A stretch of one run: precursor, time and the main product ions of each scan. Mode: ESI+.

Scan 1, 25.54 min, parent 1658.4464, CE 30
strong (>30%): 827.708 828.712 853.721 854.723
medium (5-30%): 549.488 571.466 599.504 730.010 1342.917 1613.040

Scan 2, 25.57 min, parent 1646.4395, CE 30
strong (>30%): 827.712 841.726
medium (5-30%): 144.015 158.162 200.823 330.010 367.457 424.681 454.161 982.347

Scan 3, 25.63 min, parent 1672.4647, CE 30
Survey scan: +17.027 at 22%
strong (>30%): 827.717 828.709 867.736 868.744
medium (5-30%): 215.169 441.569 484.349 922.998 1253.595 1661.993

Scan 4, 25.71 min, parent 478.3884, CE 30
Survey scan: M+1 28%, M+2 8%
strong (>30%): 88.112

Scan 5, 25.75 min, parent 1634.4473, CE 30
strong (>30%): 815.706 816.717 841.728 842.725
medium (5-30%): 405.242 569.372 571.466 572.471 1122.291 1290.021

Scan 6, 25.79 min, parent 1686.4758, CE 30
strong (>30%): 841.718 842.727 867.736 868.744
medium (5-30%): 338.087 409.804 425.270 611.511 1124.702 1485.258

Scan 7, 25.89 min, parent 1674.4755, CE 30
strong (>30%): 841.722 842.727 855.733 856.746
medium (5-30%): 298.671 370.860 372.128 440.427 585.485 586.488

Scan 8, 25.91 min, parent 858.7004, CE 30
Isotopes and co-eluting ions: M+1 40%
strong (>30%): 92.010 178.142 275.943 484.057 500.266

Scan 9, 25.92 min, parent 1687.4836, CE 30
strong (>30%): 855.737 867.744 868.748
medium (5-30%): 218.412 222.928 448.736 515.448 716.025 842.722 1033.146

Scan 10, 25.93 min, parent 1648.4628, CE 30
strong (>30%): 815.702 816.713 829.727 841.715 842.731 855.733 856.736
medium (5-30%): 585.479 834.114 1102.638

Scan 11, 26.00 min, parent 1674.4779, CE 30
strong (>30%): 841.724 842.721 855.736 856.744 881.754 882.756
medium (5-30%): 272.840 490.974 537.485 815.716

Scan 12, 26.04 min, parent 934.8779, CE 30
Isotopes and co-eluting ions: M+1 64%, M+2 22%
strong (>30%): 102.128
medium (5-30%): 85.101

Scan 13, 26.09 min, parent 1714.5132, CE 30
strong (>30%): 855.735 856.744 881.762 882.759 907.787 1257.533 1519.335 1686.931
medium (5-30%): 149.093 1128.298

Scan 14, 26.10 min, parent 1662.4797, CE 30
strong (>30%): 829.721 830.730 855.733 856.745
medium (5-30%): 590.168 599.505 744.956 821.845 1288.254 1404.469

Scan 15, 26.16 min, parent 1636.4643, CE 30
strong (>30%): 829.726 830.728
medium (5-30%): 316.874 500.945 551.503 573.488 1063.514 1208.899 1284.225 1330.589

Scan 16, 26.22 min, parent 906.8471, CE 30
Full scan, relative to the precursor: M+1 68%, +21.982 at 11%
strong (>30%): 74.096

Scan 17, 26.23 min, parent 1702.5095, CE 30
strong (>30%): 855.743 856.745 869.755 870.764 1086.497
medium (5-30%): 393.091 394.995 599.505 670.210 837.525

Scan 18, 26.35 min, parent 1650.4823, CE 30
strong (>30%): 573.485 829.732 830.734 843.734 844.742
medium (5-30%): 597.525 827.594 844.488 868.192 1537.067

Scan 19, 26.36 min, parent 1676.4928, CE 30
strong (>30%): 829.728 830.728 869.756 870.757
medium (5-30%): 299.397 495.294 573.481 961.600 1177.990 1194.789

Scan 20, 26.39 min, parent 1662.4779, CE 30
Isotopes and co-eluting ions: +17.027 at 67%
strong (>30%): 313.085 589.095 765.563 829.717 830.729 855.736 856.743
medium (5-30%): 244.386 263.517 264.247

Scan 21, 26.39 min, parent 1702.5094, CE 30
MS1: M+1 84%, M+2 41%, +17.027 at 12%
strong (>30%): 869.747 895.764
medium (5-30%): 186.560 314.833 405.831 482.923 780.576 814.495 855.754 876.188

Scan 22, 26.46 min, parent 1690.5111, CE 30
strong (>30%): 843.736 844.735 869.756 870.763
medium (5-30%): 156.240 250.261 264.024 323.938 565.522 697.239

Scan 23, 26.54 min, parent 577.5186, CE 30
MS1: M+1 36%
strong (>30%): 57.070 67.054 69.070 71.085 81.070 83.085 92.008 95.085 109.101 577.513

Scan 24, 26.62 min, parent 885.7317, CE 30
strong (>30%): 71.086 83.085 85.101 92.008 92.013 95.086 109.101 163.953 272.785 762.408

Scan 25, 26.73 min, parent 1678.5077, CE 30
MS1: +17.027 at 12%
strong (>30%): 843.737 844.735 857.753 858.762
medium (5-30%): 302.048 408.618 519.263 587.499 788.360 1076.559

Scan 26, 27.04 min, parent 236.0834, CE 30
strong (>30%): 92.011 236.083
medium (5-30%): 125.041 215.220

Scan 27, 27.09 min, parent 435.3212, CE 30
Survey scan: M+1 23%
strong (>30%): 50.912 52.036 89.931 102.066 233.992 246.027

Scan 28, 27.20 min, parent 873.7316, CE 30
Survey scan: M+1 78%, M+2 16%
strong (>30%): 71.877 92.007 261.022 275.191

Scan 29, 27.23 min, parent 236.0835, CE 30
strong (>30%): 236.083
medium (5-30%): 72.390 82.336 92.011 138.202

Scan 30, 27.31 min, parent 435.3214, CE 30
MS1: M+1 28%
strong (>30%): 92.009
medium (5-30%): 59.907 97.096 172.792

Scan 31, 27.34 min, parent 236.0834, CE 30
strong (>30%): 236.083
medium (5-30%): 92.009 121.028
weak (<5%): 89.057

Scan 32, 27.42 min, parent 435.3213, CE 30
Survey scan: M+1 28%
strong (>30%): 60.310 65.799 100.659 103.410 153.859 194.794 227.308 427.626

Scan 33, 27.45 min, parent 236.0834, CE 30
strong (>30%): 236.084
weak (<5%): 96.932 135.896 203.780

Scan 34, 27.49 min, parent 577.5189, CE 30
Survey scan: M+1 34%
strong (>30%): 57.070 69.070 71.085 83.085 85.101 92.008 95.085 97.101 510.731 577.514

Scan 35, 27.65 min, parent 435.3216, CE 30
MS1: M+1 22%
strong (>30%): 69.882 70.050 92.010 103.118 149.025 202.049 206.221 230.001 431.855

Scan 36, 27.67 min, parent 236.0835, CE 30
strong (>30%): 236.083
medium (5-30%): 77.457 104.400 120.736 135.619 165.859
weak (<5%): 54.775 167.840

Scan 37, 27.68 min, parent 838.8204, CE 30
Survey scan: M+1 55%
strong (>30%): 92.010
medium (5-30%): 156.081 175.056 243.230 370.042

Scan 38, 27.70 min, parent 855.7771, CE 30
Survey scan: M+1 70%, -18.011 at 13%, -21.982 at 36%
strong (>30%): 92.011 855.769
medium (5-30%): 68.924 88.972 162.152 165.875

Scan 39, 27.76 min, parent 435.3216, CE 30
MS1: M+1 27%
strong (>30%): 62.659 69.536 109.250 342.041

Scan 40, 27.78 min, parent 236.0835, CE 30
strong (>30%): 236.083
medium (5-30%): 85.114 92.007 92.013
weak (<5%): 144.106

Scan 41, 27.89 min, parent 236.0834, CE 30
strong (>30%): 236.083
medium (5-30%): 92.012
weak (<5%): 56.996 77.883 127.150

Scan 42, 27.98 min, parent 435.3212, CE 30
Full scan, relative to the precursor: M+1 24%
strong (>30%): 56.569 71.526 74.695 77.716 92.011 111.901 120.683 249.423

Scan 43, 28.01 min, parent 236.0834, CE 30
strong (>30%): 236.083
weak (<5%): 53.431 56.792 61.542 63.141 107.727 129.869 141.331 190.797

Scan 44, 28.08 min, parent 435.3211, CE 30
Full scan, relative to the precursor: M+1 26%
strong (>30%): 60.066 92.011 220.780 244.982

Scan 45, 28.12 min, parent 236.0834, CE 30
strong (>30%): 236.083
medium (5-30%): 92.007
weak (<5%): 62.237 69.299 70.862 71.539 79.249 95.677 105.134 183.424

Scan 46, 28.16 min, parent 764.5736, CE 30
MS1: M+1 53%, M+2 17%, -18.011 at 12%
strong (>30%): 102.127
medium (5-30%): 92.007 92.013 332.325 380.782 652.780 695.549
weak (<5%): 58.986 60.081

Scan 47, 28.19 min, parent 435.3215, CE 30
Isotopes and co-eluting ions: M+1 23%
strong (>30%): 111.149 141.085 215.791 427.732

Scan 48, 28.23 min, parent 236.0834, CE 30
strong (>30%): 236.083
weak (<5%): 53.726 55.903 69.821 73.006 82.762 90.830 91.588 144.399

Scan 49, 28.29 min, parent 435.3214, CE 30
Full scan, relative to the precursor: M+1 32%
strong (>30%): 92.011 214.065 253.220 360.873 365.926 390.213

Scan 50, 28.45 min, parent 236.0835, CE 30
strong (>30%): 236.083
medium (5-30%): 92.011
weak (<5%): 91.088 94.099

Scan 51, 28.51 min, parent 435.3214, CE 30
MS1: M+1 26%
strong (>30%): 53.039 70.973 92.009 168.049

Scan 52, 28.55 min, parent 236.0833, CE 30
strong (>30%): 236.083
weak (<5%): 60.919 92.011 158.872

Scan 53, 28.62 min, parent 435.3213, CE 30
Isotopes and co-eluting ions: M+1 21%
strong (>30%): 56.074 90.901 132.998 214.163 218.136 257.865 296.977 407.999

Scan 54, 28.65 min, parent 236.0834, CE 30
strong (>30%): 236.083
weak (<5%): 61.480 80.330 100.054 105.757 113.207 139.588 153.707

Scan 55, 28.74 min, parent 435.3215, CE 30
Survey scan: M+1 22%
strong (>30%): 136.113 149.023 302.085 320.201 385.980

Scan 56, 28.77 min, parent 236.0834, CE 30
strong (>30%): 236.083
weak (<5%): 52.452 53.871 112.792 120.678 136.651 171.657 173.901 197.635

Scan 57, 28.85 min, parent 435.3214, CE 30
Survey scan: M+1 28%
strong (>30%): 58.001 66.900 89.979 92.011 121.162 233.148

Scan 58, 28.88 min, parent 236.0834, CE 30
strong (>30%): 236.083
medium (5-30%): 135.093
weak (<5%): 60.081 63.089 224.116

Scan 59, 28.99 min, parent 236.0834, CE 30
strong (>30%): 236.083
weak (<5%): 50.946 80.987 137.032

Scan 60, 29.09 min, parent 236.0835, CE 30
strong (>30%): 236.083
weak (<5%): 92.012 119.921 164.119

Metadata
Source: Mus musculus
Acquired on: Thermo Q Exactive Orbitrap
Preparation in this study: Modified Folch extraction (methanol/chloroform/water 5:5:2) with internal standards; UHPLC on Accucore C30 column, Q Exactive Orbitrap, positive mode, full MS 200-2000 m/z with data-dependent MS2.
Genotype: wild type
Treatment: branched-chain fatty acid mix (iso-FA 16:0, iso-FA 17:0, anteiso-FA 17:0)
Time: 96 h
Dose: 100 uM
Strain: 3T3-L1
Material: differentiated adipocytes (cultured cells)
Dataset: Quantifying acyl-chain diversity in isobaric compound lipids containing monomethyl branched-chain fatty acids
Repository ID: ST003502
